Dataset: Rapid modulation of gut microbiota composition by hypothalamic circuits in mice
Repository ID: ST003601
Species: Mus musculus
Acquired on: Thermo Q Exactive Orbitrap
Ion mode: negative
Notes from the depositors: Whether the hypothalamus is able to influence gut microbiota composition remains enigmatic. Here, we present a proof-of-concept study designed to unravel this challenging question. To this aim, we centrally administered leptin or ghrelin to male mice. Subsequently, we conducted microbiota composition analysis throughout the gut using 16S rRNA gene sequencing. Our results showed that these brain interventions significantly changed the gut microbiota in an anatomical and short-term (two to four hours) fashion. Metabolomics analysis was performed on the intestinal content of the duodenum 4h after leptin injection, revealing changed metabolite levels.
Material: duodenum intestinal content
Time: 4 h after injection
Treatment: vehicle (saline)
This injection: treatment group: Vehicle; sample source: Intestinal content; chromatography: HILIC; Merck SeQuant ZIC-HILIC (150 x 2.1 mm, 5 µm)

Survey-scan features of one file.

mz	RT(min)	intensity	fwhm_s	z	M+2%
333.029	3.84	3.6e5	23	1	-
186.042	3.84	2.5e5	13	-	-
193.036	3.84	2.4e5	13	-	-
249.037	3.84	2.4e5	13	-	-
210.026	3.84	1.6e5	20	-	-
145.015	3.84	1.2e5	16	-	-
291.018	3.84	8.2e4	20	-	-
176.003	3.84	8.0e4	23	-	-
181.996	3.84	7.9e4	13	-	-
485.222	3.84	4.9e4	29	-	-
134.037	3.84	3.0e4	29	-	-
182.998	3.89	3.1e5	65	-	-
477.104	3.89	3.0e5	16	-	-
393.065	3.89	1.5e5	19	-	-
198.042	3.89	1.4e5	16	-	-
229.010	3.89	7.9e4	75	-	-
112.991	3.89	7.0e4	29	-	-
194.050	3.89	4.7e4	16	-	-
803.396	3.89	4.6e4	16	-	-
332.081	3.89	4.0e4	16	-	-
498.304	3.94	7.3e5	52	1	-
647.344	3.94	1.0e5	23	1	-
509.239	3.94	5.3e4	13	-	-
185.057	3.94	3.6e4	13	-	-
258.992	4.00	9.3e5	26	1	6
91.991	4.00	1.4e5	20	-	-
397.097	4.00	1.1e5	20	-	-
349.151	4.00	7.1e4	16	-	-
497.998	4.00	5.2e4	39	-	-
277.507	4.00	4.7e4	49	-	-
532.301	4.00	3.3e4	26	-	-
141.032	4.00	3.1e4	26	-	-
194.998	4.05	3.6e5	16	-	-
498.339	4.05	2.2e5	36	-	-
249.055	4.05	8.5e4	16	-	-
334.097	4.05	4.3e4	29	-	-
507.223	4.11	4.0e5	16	1	-
182.983	4.11	3.2e5	23	-	-
124.576	4.11	2.9e5	36	-	-
491.119	4.11	1.4e5	16	-	-
313.086	4.11	8.1e4	20	-	-
80.966	4.11	7.8e4	23	-	-
124.826	4.11	7.5e4	36	-	-
201.023	4.11	7.5e4	10	-	-
179.036	4.11	6.9e4	52	-	-
126.930	4.11	5.7e4	137	-	-
79.956	4.11	3.7e4	68	-	-
94.012	4.11	3.3e4	23	-	-
403.197	4.11	3.0e4	29	-	-
70.948	4.11	2.8e4	36	-	-
304.236	4.11	2.7e4	52	-	-
176.057	4.16	2.4e5	13	-	-
218.997	4.16	1.1e5	20	-	-
281.106	4.16	1.0e5	16	-	-
479.149	4.16	5.4e4	26	-	-
498.591	4.16	4.9e4	49	-	-
269.045	4.16	4.6e4	23	-	-
196.977	4.16	3.7e4	13	-	-
91.022	4.16	2.9e4	82	-	-
329.031	4.22	2.4e5	16	-	-
89.024	4.22	1.6e5	16	-	-
394.155	4.22	1.0e5	16	-	-
221.013	4.22	8.8e4	23	-	-
303.018	4.27	4.3e5	13	1	-
484.274	4.27	1.8e5	29	1	-
128.070	4.27	1.3e5	20	-	-
226.003	4.27	8.8e4	13	-	-
494.312	4.27	7.3e4	29	-	-
373.173	4.27	4.7e4	20	-	-
730.360	4.32	9.6e4	13	-	-
316.997	4.32	8.6e4	26	-	-
758.393	4.32	7.0e4	13	-	-
515.267	4.38	7.7e5	16	1	-
556.332	4.38	2.6e5	13	-	-
716.382	4.38	2.3e5	16	1	-
765.389	4.38	1.6e5	13	-	-
182.924	4.38	6.3e4	72	-	-
527.268	4.38	5.2e4	26	-	-
494.258	4.43	8.2e5	16	1	-
302.066	4.43	6.6e5	13	-	-
329.103	4.43	6.4e5	19	1	-
329.086	4.43	3.7e5	13	-	-
259.093	4.43	3.1e5	23	-	-
280.079	4.43	3.0e5	19	-	-
253.060	4.43	2.4e5	13	-	-
528.263	4.43	2.2e5	16	1	-
304.063	4.43	2.0e5	13	-	-
510.253	4.43	1.7e5	26	-	-
266.089	4.43	1.7e5	13	-	-
769.505	4.43	1.2e5	16	1	-
187.026	4.43	8.5e4	19	-	-
255.057	4.43	7.9e4	13	-	-
167.036	4.43	7.7e4	10	-	-
380.176	4.43	7.5e4	16	-	-
261.109	4.43	7.1e4	16	-	-
487.237	4.43	6.0e4	23	-	-
115.016	4.43	4.7e4	46	-	-
406.190	4.43	2.4e4	13	-	-
554.316	4.49	8.1e5	16	1	-
218.067	4.49	4.7e5	13	-	-
66.010	4.49	3.9e5	157	-	-
511.254	4.49	3.6e5	19	-	-
439.161	4.49	2.0e5	26	-	-
351.116	4.49	1.9e5	19	-	-
324.097	4.49	1.6e5	19	-	-
156.965	4.49	1.3e5	16	-	-
771.521	4.49	1.1e5	13	-	-
186.078	4.49	8.4e4	42	-	-
328.152	4.49	8.2e4	19	-	-
377.110	4.49	7.8e4	13	-	-
220.977	4.49	7.6e4	13	-	-
183.042	4.49	7.4e4	16	-	-
140.011	4.49	7.1e4	72	-	-
137.025	4.49	5.1e4	55	-	-
135.021	4.49	5.0e4	121	-	-
559.277	4.49	3.4e4	39	-	-
169.015	4.49	3.3e4	29	-	-
115.041	4.49	3.0e4	26	-	-
453.286	4.49	2.5e4	19	-	-
136.029	4.54	6.0e5	16	-	-
745.503	4.54	5.5e5	19	1	-
171.009	4.54	4.9e5	16	-	-
773.537	4.54	3.4e5	19	1	-
288.120	4.54	3.3e5	19	-	-
225.063	4.54	2.1e5	23	-	-
173.006	4.54	1.8e5	13	-	-
775.550	4.54	1.4e5	16	1	-
156.031	4.54	1.0e5	16	-	-
649.361	4.54	8.4e4	19	-	-
321.075	4.54	7.5e4	13	-	-
251.060	4.54	6.5e4	29	-	-
422.153	4.54	6.4e4	39	-	-
159.067	4.54	6.4e4	55	-	-
179.003	4.54	5.7e4	23	-	-
125.000	4.54	4.8e4	62	-	-
311.169	4.54	4.3e4	39	-	-
120.040	4.54	3.9e4	36	-	-
283.061	4.54	3.8e4	16	-	-
631.207	4.54	2.8e4	16	-	-
161.011	4.54	2.7e4	26	-	-
337.039	4.60	3.0e5	29	1	-
331.103	4.60	2.8e5	16	-	-
135.038	4.60	2.3e5	16	-	-
241.047	4.60	1.5e5	16	-	-
191.003	4.60	1.2e5	16	-	-
143.036	4.60	8.8e4	32	-	-
195.031	4.60	6.4e4	13	-	-
234.008	4.60	4.0e4	19	-	-
401.146	4.60	3.9e4	19	-	-
326.094	4.60	3.7e4	13	-	-
277.023	4.60	3.1e4	13	-	-
150.036	4.60	2.9e4	42	-	-
503.155	4.65	3.4e5	19	1	-
182.047	4.65	2.2e5	49	1	-
226.036	4.65	1.7e5	16	-	-
276.989	4.65	1.6e5	19	-	-
183.005	4.65	1.5e5	29	-	-
396.091	4.65	1.0e5	19	-	-
308.081	4.65	8.3e4	19	-	-
127.016	4.65	7.2e4	72	-	-
165.031	4.65	6.8e4	68	-	-
596.161	4.65	6.8e4	19	-	-
401.182	4.65	6.7e4	36	-	-
84.944	4.65	5.6e4	52	-	-
123.014	4.65	5.5e4	13	-	-
290.082	4.65	5.2e4	13	-	-
136.893	4.65	4.8e4	16	-	-
63.993	4.65	4.5e4	55	-	-
127.940	4.65	4.4e4	36	-	-
102.021	4.65	4.1e4	72	-	-
321.065	4.65	4.1e4	16	-	-
188.011	4.65	4.0e4	23	-	-
176.029	4.65	3.8e4	36	-	-
154.027	4.65	3.7e4	29	-	-
403.184	4.65	3.2e4	26	-	-
168.982	4.65	3.1e4	23	-	-
145.925	4.65	3.0e4	39	-	-
90.986	4.65	2.6e4	36	-	-
128.934	4.70	9.7e5	55	-	-
119.036	4.70	7.8e5	42	-	-
131.036	4.70	6.8e5	19	-	-
87.009	4.70	5.6e5	39	-	-
239.077	4.70	5.1e5	19	1	-
83.026	4.70	2.9e5	45	-	-
113.026	4.70	2.9e5	23	-	-
132.031	4.70	2.7e5	19	-	-
146.029	4.70	2.6e5	62	-	-
71.014	4.70	2.6e5	16	-	-
263.038	4.70	2.3e5	16	-	-
245.984	4.70	2.3e5	45	-	-
243.992	4.70	1.5e5	26	-	-
101.025	4.70	1.3e5	26	-	-
145.052	4.70	1.2e5	52	-	-
278.986	4.70	1.1e5	16	-	-
237.062	4.70	1.1e5	16	-	-
509.239	4.70	1.1e5	19	-	-
186.042	4.70	1.0e5	32	-	-
112.991	4.70	9.2e4	65	-	-
399.166	4.70	8.9e4	19	-	-
84.010	4.70	8.7e4	62	-	-
